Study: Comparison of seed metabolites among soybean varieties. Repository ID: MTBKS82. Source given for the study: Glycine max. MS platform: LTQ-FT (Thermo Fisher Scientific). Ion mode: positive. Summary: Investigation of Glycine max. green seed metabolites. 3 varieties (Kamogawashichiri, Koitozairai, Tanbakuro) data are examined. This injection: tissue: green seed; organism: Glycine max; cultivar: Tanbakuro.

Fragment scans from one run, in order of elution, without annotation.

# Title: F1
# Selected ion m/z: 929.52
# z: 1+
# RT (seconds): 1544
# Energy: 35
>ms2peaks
	281.53 | 7.0
	313.60 | 5.3
	320.99 | 3.7
	365.62 | 8.0
	405.27 | 6.9
	411.23 | 5.4
	423.28 | 100.0
	424.55 | 9.7
	457.64 | 6.6
	517.55 | 4.7
	518.74 | 14.0
	536.45 | 4.3
	555.54 | 42.5
	572.88 | 33.7
	573.53 | 6.6
	581.36 | 48.4
	582.32 | 6.8
	597.72 | 14.0
	599.19 | 71.2
	663.52 | 4.3
	713.54 | 5.6
	731.35 | 28.3
	732.57 | 8.5
	767.11 | 4.8
	780.23 | 10.2
	874.22 | 5.8
	910.40 | 12.7
	911.48 | 9.4

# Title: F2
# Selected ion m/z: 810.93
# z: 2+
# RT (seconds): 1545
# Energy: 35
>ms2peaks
	308.34 | 3.4
	665.96 | 12.0
	666.61 | 13.2
	671.62 | 4.4
	679.80 | 29.2
	680.42 | 31.0
	681.09 | 18.0
	722.62 | 19.6
	723.72 | 3.5
	727.52 | 4.2
	736.67 | 100.0
	737.61 | 19.1
	788.25 | 18.6
	789.37 | 3.2
	792.72 | 3.2
	793.69 | 5.3
	994.57 | 4.7
	1065.61 | 9.4
	1066.64 | 4.7
	1164.64 | 20.7
	1165.66 | 11.8
	1166.55 | 4.0
	1221.63 | 8.3
	1222.75 | 4.4

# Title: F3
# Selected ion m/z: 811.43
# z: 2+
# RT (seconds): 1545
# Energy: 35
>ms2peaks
	308.38 | 4.7
	666.25 | 21.5
	667.07 | 3.7
	680.12 | 73.5
	681.16 | 10.7
	722.55 | 15.9
	723.43 | 6.6
	727.32 | 3.9
	727.97 | 8.9
	736.37 | 76.4
	737.12 | 100.0
	737.99 | 5.9
	788.03 | 24.2
	788.99 | 4.8
	792.92 | 6.5
	793.68 | 9.2
	994.52 | 6.1
	1065.60 | 11.8
	1066.63 | 5.3
	1164.53 | 19.9
	1165.54 | 15.1
	1166.68 | 6.3
	1221.69 | 10.6
	1222.80 | 5.3

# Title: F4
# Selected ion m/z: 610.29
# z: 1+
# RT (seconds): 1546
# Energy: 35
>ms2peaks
	174.20 | 4.1
	195.19 | 18.1
	236.19 | 8.5
	365.26 | 14.0
	366.31 | 4.4
	368.19 | 11.2
	395.26 | 4.1
	397.23 | 100.0
	398.31 | 25.1
	399.44 | 4.0
	436.16 | 12.4
	437.35 | 3.4
	448.22 | 97.0
	449.21 | 24.0
	577.34 | 24.3
	578.30 | 6.8
	592.34 | 3.3

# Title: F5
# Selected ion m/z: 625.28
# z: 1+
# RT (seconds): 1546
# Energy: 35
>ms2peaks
	195.17 | 4.8
	363.33 | 3.5
	381.39 | 3.4
	395.34 | 19.6
	396.37 | 6.0
	411.35 | 6.6
	413.30 | 47.1
	414.27 | 12.5
	450.31 | 3.1
	593.24 | 13.6
	594.31 | 5.1
	607.32 | 100.0
	608.43 | 50.2

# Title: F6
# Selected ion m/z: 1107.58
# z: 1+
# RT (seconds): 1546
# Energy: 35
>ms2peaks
	375.40 | 28.8
	379.55 | 22.6
	391.40 | 28.0
	421.50 | 81.0
	439.49 | 35.0
	457.24 | 61.5
	487.06 | 22.6
	563.64 | 21.0
	571.19 | 59.3
	597.39 | 100.0
	615.12 | 71.8
	653.27 | 39.1
	667.30 | 31.2
	668.14 | 29.2
	718.90 | 20.9
	722.49 | 27.9
	729.64 | 25.9
	785.55 | 29.1
	863.48 | 49.9
	897.74 | 21.8
	906.84 | 32.5
	945.15 | 72.5
	966.79 | 61.6
	1047.17 | 24.7
	1047.83 | 26.8
	1051.76 | 33.4
	1077.58 | 39.4
	1078.86 | 51.3

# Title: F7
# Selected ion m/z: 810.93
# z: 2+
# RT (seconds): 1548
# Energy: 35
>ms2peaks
	308.28 | 4.1
	626.34 | 4.3
	666.17 | 30.2
	667.20 | 8.2
	672.21 | 3.4
	680.07 | 95.8
	681.09 | 21.2
	681.97 | 3.4
	722.61 | 33.6
	727.69 | 15.1
	728.46 | 4.0
	736.37 | 97.1
	737.10 | 100.0
	738.11 | 13.0
	788.17 | 28.7
	789.00 | 5.6
	792.83 | 6.4
	793.58 | 17.5
	794.69 | 3.8
	994.56 | 8.0
	995.50 | 3.9
	1065.59 | 13.1
	1066.78 | 7.0
	1164.61 | 34.4
	1165.59 | 20.8
	1166.69 | 8.6
	1221.66 | 15.5
	1222.71 | 10.0

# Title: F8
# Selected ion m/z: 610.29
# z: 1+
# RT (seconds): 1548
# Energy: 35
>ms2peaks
	195.10 | 16.5
	236.24 | 8.4
	365.32 | 13.7
	366.35 | 5.0
	368.16 | 11.9
	395.36 | 3.6
	396.58 | 11.1
	397.30 | 100.0
	398.30 | 24.5
	436.20 | 16.8
	448.32 | 89.9
	449.31 | 23.5
	577.31 | 21.5
	578.30 | 7.1
	592.36 | 3.2

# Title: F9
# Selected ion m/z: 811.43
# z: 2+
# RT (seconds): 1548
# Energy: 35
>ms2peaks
	666.17 | 15.7
	680.10 | 57.5
	681.17 | 11.9
	722.68 | 14.3
	723.51 | 4.0
	728.17 | 4.3
	736.64 | 100.0
	737.61 | 22.1
	788.20 | 12.6
	793.28 | 6.5
	794.08 | 3.4
	994.41 | 4.3
	1065.44 | 5.9
	1066.56 | 4.9
	1164.62 | 17.8
	1165.58 | 11.2
	1166.66 | 4.3
	1221.59 | 7.4
	1222.62 | 5.8

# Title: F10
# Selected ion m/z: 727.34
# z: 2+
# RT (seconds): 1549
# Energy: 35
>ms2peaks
	270.64 | 7.6
	330.90 | 13.0
	547.16 | 4.5
	575.33 | 6.8
	597.50 | 12.1
	648.99 | 13.5
	685.28 | 4.9
	707.35 | 4.6
	829.18 | 3.1
	844.33 | 4.4
	953.50 | 3.6
	990.61 | 12.0
	991.23 | 100.0
	1123.00 | 52.0

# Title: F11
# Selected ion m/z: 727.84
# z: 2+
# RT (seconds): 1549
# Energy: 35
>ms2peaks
	270.78 | 5.6
	330.88 | 11.2
	455.45 | 3.1
	649.35 | 3.4
	665.58 | 4.9
	708.42 | 3.9
	828.98 | 3.3
	991.12 | 100.0
	992.10 | 24.5
	1123.11 | 63.8
	1124.14 | 5.7

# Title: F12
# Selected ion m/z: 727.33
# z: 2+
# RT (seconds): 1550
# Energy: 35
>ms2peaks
	270.46 | 6.4
	330.51 | 6.7
	649.26 | 5.1
	829.11 | 3.9
	991.09 | 100.0
	1123.08 | 34.5
	1124.21 | 3.1
